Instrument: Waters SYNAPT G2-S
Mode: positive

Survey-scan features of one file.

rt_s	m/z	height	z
40	177.088	2.8e5	-
40	207.099	1.1e5	-
40	283.151	1.0e5	-
40	163.074	4.0e4	1
40	253.140	3.9e4	-
45	415.211	9.0e4	-
51	288.289	8.3e4	-
64	316.321	2.6e4	-
66	722.504	2.8e4	-
66	678.478	2.6e4	1
66	766.531	1.5e4	-
68	634.452	3.3e4	-
70	546.400	2.8e4	-
70	590.426	2.3e4	-
72	502.374	1.6e4	-
153	515.380	1.5e4	-
155	537.394	1.5e6	1
157	515.413	1.9e6	1
157	553.368	6.9e5	1
157	532.439	2.6e5	1
157	329.214	1.8e5	1
157	143.016	9.6e4	1
157	347.225	2.3e4	1
157	560.469	2.0e4	1
159	537.362	1.7e4	1
164	1051.800	1.8e4	1
211	457.271	2.2e4	-
215	439.203	5.1e4	1
217	663.453	2.6e5	1
217	685.435	4.6e4	-
217	686.445	3.5e4	1
217	701.409	3.2e4	1
217	736.541	1.9e4	1
217	607.391	1.6e4	-
219	495.266	3.7e4	1
219	992.745	1.8e4	1
221	668.618	4.2e4	1
221	1124.824	1.8e4	-
230	338.342	2.1e5	1
230	413.266	7.2e4	1
230	321.315	1.8e4	1
232	860.666	1.5e4	1
245	948.718	1.7e4	-
247	1036.771	1.8e4	1
261	219.174	1.5e4	-
270	441.297	6.2e4	-
277	429.240	2.0e4	1
279	442.301	1.9e4	-
285	694.633	2.1e4	-
321	684.203	2.5e4	1
328	531.408	3.0e5	1
328	553.390	2.7e5	1
328	569.364	1.6e5	1
377	550.628	4.5e5	1
469	565.566	3.0e4	1
469	587.548	1.8e4	1
473	666.602	1.6e4	-
479	696.649	2.8e4	1
511	522.597	3.3e4	1
569	515.413	5.0e6	1
569	537.395	2.2e6	1
569	553.368	1.1e6	1
569	532.439	8.0e5	1
569	329.214	6.5e5	1
569	143.016	3.6e5	1
569	347.225	6.7e4	1
569	161.027	3.4e4	-
569	560.469	2.0e4	1
569	1051.801	2.0e4	-
569	588.502	1.8e4	1
571	515.508	1.1e5	-
579	663.453	3.8e5	1
579	685.435	7.2e4	1
579	495.266	7.1e4	1
579	701.409	5.3e4	1
579	736.542	2.8e4	1
579	607.391	2.2e4	1
579	708.500	2.0e4	1
579	707.491	1.8e4	-
579	551.329	1.6e4	1
581	439.203	8.1e4	1
664	569.367	2.3e4	1
685	659.504	2.6e4	-
758	429.240	1.7e4	-
768	733.531	1.7e4	1
814	647.459	1.3e5	1
814	659.484	6.3e4	-
814	750.407	4.7e4	1
814	615.455	4.5e4	1
814	747.540	3.8e4	1
814	571.428	3.4e4	-
814	728.494	3.0e4	1
814	1124.825	2.6e4	1
814	704.511	1.7e4	-
814	709.380	1.6e4	-
816	637.970	3.4e4	-
816	1080.798	2.7e4	1
816	1036.772	2.4e4	1
816	992.745	2.4e4	1
816	1168.851	2.4e4	1
